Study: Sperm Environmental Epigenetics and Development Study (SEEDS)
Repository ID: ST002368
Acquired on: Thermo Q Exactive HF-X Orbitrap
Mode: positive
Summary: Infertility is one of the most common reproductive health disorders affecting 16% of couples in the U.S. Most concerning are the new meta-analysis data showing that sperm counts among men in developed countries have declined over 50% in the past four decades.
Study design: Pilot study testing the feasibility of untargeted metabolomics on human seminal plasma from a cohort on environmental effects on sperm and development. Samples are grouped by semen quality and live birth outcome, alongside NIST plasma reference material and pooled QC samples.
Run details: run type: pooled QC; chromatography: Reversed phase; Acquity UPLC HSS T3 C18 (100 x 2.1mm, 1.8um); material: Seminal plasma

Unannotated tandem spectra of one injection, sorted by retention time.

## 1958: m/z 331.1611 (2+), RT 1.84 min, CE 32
- s (>50%): 72.081 / 129.102
- m (15-50%): 84.081 / 88.039 / 127.051 / 145.061 / 173.056 / 226.119 / 239.151 / 240.134 / 262.139 / 372.187 / 373.172 / 390.197
- w (<15%): 55.055 / 70.029 / 84.045 / 85.039 / 101.071 / 110.024 / 130.106 / 134.045 / 139.087 / 157.098 / 167.083 / 209.092 / 222.125 / 237.087 / 243.579 / 244.128 / 245.131 / 270.129 / 272.124 / 313.644 / 374.172 / 489.261

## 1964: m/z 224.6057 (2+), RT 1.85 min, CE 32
- s (>50%): 227.041
- m (15-50%): 207.032 / 208.033 / 228.023
- w (<15%): 84.044 / 187.108 / 209.033 / 210.012 / 221.104 / 229.005

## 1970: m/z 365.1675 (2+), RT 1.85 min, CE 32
- s (>50%): 70.065 / 116.071
- m (15-50%): 87.055 / 88.039 / 221.067 / 243.580 / 501.235
- w (<15%): 60.390 / 98.024 / 110.071 / 145.823 / 184.072 / 196.061 / 255.114 / 339.630 / 348.140 / 356.650 / 386.212 / 615.258

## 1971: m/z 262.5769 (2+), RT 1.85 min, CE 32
- s (>50%): 218.065
- w (<15%): 136.076 / 216.032 / 219.068

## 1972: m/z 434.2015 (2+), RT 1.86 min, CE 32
- s (>50%): 110.071 / 129.102 / 434.202
- m (15-50%): 84.081 / 240.136 / 425.195 / 425.693
- w (<15%): 74.060 / 84.045 / 101.071 / 120.066 / 129.067 / 133.061 / 139.087 / 156.077 / 195.114 / 221.103 / 222.125 / 223.108 / 239.114 / 244.093 / 249.098 / 257.124 / 337.152 / 350.147 / 352.163 / 355.162 / 360.674 / 361.175 / 374.672 / 375.168 / 383.676 / 384.180 / 403.195 / 416.684 / 628.276

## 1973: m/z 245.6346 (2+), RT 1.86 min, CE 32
- s (>50%): 113.035
- m (15-50%): 74.060 / 86.096 / 274.187
- w (<15%): 56.050 / 70.065 / 72.081 / 84.044 / 116.070 / 175.119 / 183.114 / 187.107 / 201.123 / 227.105 / 229.118 / 389.215

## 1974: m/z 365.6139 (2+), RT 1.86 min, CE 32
- s (>50%): 70.065 / 116.070
- m (15-50%): 87.055 / 88.039 / 110.071 / 138.055 / 243.577 / 501.243
- w (<15%): 70.029 / 84.045 / 84.081 / 86.097 / 94.850 / 98.024 / 112.087 / 113.036 / 168.067 / 184.074 / 191.907 / 196.060 / 212.065 / 221.069 / 230.074 / 286.097 / 348.139 / 386.201 / 502.243 / 581.210 / 615.281

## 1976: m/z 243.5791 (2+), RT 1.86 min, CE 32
- s (>50%): 221.068
- m (15-50%): 60.045 / 86.097 / 104.107 / 110.072 / 129.066 / 156.078 / 173.128 / 174.132 / 221.569 / 227.067 / 243.580 / 250.100 / 267.113
- w (<15%): 84.044 / 84.080 / 87.055 / 87.100 / 102.055 / 129.102 / 130.050 / 148.550 / 157.080 / 157.556 / 172.561 / 195.073 / 212.063 / 220.118 / 221.112 / 225.088 / 226.066 / 235.066 / 248.113 / 249.103 / 266.124 / 268.113

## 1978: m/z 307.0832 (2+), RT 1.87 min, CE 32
- s (>50%): 84.044 / 130.050
- m (15-50%): 76.039 / 177.033 / 179.049 / 231.044 / 355.076
- w (<15%): 70.065 / 86.096 / 131.047 / 140.017 / 162.022 / 199.072 / 209.007 / 211.021 / 235.022 / 243.043 / 257.076 / 267.055 / 275.568 / 298.571 / 307.084

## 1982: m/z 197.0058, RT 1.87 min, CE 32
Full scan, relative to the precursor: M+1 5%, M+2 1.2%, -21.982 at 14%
- s (>50%): 169.093 / 197.007
- m (15-50%): 72.930

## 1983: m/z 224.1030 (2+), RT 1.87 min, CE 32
- s (>50%): 226.044
- m (15-50%): 208.033
- w (<15%): 110.072 / 136.076 / 176.083 / 210.012 / 221.103 / 228.022 / 249.098

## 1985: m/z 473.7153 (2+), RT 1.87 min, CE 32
- s (>50%): 88.040 / 129.102 / 133.061 / 244.092 / 703.339
- m (15-50%): 70.065 / 84.081 / 186.124 / 227.066 / 261.157 / 445.242 / 456.193 / 473.714 / 532.274
- w (<15%): 84.045 / 115.050 / 129.066 / 133.083 / 157.062 / 157.097 / 184.072 / 185.091 / 204.135 / 209.056 / 210.038 / 216.096 / 226.081 / 238.084 / 348.187 / 370.207 / 446.242 / 447.686 / 456.690 / 465.200 / 646.309 / 704.331

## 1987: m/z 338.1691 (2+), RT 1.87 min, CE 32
- s (>50%): 72.081 / 84.044 / 129.102 / 147.113 / 258.145 / 355.162
- m (15-50%): 84.081 / 101.071 / 102.055 / 130.087 / 181.061 / 227.066 / 240.135 / 257.161 / 275.172 / 431.261
- w (<15%): 70.029 / 129.070 / 132.103 / 139.050 / 157.096 / 173.055 / 199.072 / 222.126 / 226.121 / 228.134 / 239.150 / 259.147 / 273.648 / 284.087 / 320.650 / 356.165 / 374.243 / 383.159 / 414.232 / 546.289

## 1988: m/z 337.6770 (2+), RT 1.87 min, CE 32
- s (>50%): 72.081 / 84.045 / 129.102 / 147.113 / 258.145 / 355.161
- m (15-50%): 84.081 / 101.071 / 102.055 / 130.086 / 181.061 / 240.133 / 257.161 / 275.172 / 431.262
- w (<15%): 70.029 / 86.096 / 129.069 / 132.103 / 139.051 / 157.098 / 173.056 / 199.072 / 209.055 / 226.122 / 227.066 / 239.150 / 273.647 / 284.086 / 319.148 / 320.651 / 339.203 / 374.237 / 383.155 / 414.236 / 546.283

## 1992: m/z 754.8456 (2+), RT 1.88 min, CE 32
- s (>50%): 754.848
- m (15-50%): 110.071 / 209.140
- w (<15%): 129.103 / 138.067 / 164.119 / 192.115 / 209.183 / 237.135 / 253.094 / 334.152 / 352.165 / 605.336 / 636.781 / 652.273 / 686.317 / 686.822 / 702.326 / 702.833 / 745.850 / 746.341 / 857.404 / 904.349 / 1157.533 / 1272.572 / 1273.544 / 1371.633

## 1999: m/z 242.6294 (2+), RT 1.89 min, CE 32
- s (>50%): 86.096 / 104.107 / 110.072 / 166.072 / 173.129
- m (15-50%): 60.045 / 156.078 / 167.072 / 179.082 / 183.914 / 195.079 / 198.089 / 224.104 / 225.087 / 229.003 / 249.101 / 267.109
- w (<15%): 53.814 / 58.066 / 60.536 / 84.082 / 102.683 / 129.110 / 165.065 / 166.893 / 170.094 / 196.087 / 197.098 / 221.104 / 227.130 / 248.112

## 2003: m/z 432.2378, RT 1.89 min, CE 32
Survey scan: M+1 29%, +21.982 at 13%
- s (>50%): 301.144 / 319.154
- m (15-50%): 206.070
- w (<15%): 170.049 / 171.032 / 188.060 / 189.044 / 224.081

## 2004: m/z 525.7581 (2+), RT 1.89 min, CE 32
- s (>50%): 525.758
- m (15-50%): 110.072
- w (<15%): 84.045 / 84.081 / 101.071 / 129.067 / 129.102 / 176.066 / 181.061 / 197.102 / 218.151 / 220.123 / 221.105 / 227.066 / 240.098 / 244.094 / 249.099 / 284.672 / 342.223 / 355.124 / 372.150 / 403.717 / 404.213 / 412.727 / 414.240 / 431.268 / 479.279 / 481.238 / 481.725 / 482.153 / 490.239 / 516.757 / 517.243 / 517.744 / 568.333 / 569.336

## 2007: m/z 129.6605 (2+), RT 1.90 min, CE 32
- s (>50%): 84.045 / 84.081 / 112.112
- w (<15%): 56.050 / 58.065 / 70.065 / 72.081 / 83.069 / 112.075 / 113.115

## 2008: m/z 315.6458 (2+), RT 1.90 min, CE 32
- s (>50%): 86.097 / 196.095
- m (15-50%): 70.065 / 143.031 / 184.028 / 204.029 / 269.112 / 287.127 / 297.106 / 298.112
- w (<15%): 50.621 / 84.045 / 116.071 / 156.032 / 182.252 / 185.029 / 186.042 / 202.037 / 288.123 / 297.045 / 301.060 / 486.883 / 498.197

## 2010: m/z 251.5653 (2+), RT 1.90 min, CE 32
- s (>50%): 155.043
- m (15-50%): 70.065 / 130.983 / 205.016
- w (<15%): 72.930 / 93.265 / 100.514 / 112.312 / 160.540 / 427.114

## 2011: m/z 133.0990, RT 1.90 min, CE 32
- s (>50%): 87.100
- m (15-50%): 86.097

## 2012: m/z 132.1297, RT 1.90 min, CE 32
- s (>50%): 86.097

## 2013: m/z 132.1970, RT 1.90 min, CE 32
- s (>50%): 86.097

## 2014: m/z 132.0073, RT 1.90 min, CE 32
- s (>50%): 86.096

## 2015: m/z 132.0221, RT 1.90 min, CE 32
- s (>50%): 86.096

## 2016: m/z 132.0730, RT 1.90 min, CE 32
- s (>50%): 86.096

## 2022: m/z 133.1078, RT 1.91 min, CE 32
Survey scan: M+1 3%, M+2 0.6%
- s (>50%): 87.100
- m (15-50%): 86.097
- w (<15%): 133.106

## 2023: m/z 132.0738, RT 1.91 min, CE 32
- s (>50%): 86.097

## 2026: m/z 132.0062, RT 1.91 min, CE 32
- s (>50%): 86.096

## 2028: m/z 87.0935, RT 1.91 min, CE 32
- s (>50%): 54.006 / 69.070 / 70.073
- m (15-50%): 53.003

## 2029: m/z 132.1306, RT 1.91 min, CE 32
- s (>50%): 86.096

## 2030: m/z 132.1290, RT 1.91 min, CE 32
- s (>50%): 86.096

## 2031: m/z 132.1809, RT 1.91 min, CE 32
- s (>50%): 86.096

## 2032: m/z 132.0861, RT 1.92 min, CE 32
- s (>50%): 86.096

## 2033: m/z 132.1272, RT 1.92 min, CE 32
- s (>50%): 86.096

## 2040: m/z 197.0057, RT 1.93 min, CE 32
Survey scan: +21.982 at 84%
- s (>50%): 62.982 / 171.001 / 197.007
- m (15-50%): 130.000 / 130.983

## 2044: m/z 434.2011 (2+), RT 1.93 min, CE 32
- s (>50%): 110.071 / 129.102 / 434.201
- m (15-50%): 84.081 / 425.198 / 425.691
- w (<15%): 74.060 / 84.044 / 101.071 / 120.065 / 129.068 / 139.087 / 156.076 / 195.115 / 221.104 / 222.126 / 223.110 / 239.113 / 240.136 / 249.097 / 257.123 / 302.149 / 303.145 / 321.155 / 337.149 / 350.145 / 352.161 / 355.163 / 360.671 / 361.176 / 374.672 / 375.173 / 383.680 / 403.198 / 416.685 / 628.265

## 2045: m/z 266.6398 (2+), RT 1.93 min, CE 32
- s (>50%): 84.045 / 135.017 / 183.113 / 286.151
- m (15-50%): 70.065 / 72.081 / 102.055 / 112.087 / 130.050 / 155.031 / 220.097 / 304.161 / 367.210
- w (<15%): 56.050 / 107.049 / 115.086 / 123.044 / 135.069 / 138.091 / 142.049 / 155.117 / 157.108 / 165.055 / 175.120 / 184.113 / 193.112 / 202.084 / 211.107 / 221.101 / 239.149 / 248.091 / 287.147 / 339.215 / 368.212 / 385.222 / 403.230

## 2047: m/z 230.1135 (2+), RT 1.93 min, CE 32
- s (>50%): 110.060 / 156.587 / 175.120
- m (15-50%): 82.065 / 84.044 / 86.096 / 116.071 / 128.071 / 165.591 / 196.060 / 212.103 / 286.151 / 304.164
- w (<15%): 70.065 / 100.075 / 102.054 / 112.087 / 142.086 / 143.089 / 157.088 / 158.092 / 166.092 / 171.077 / 185.907 / 195.076 / 212.036 / 213.087 / 215.913 / 221.107 / 227.102 / 269.125 / 287.140 / 330.176
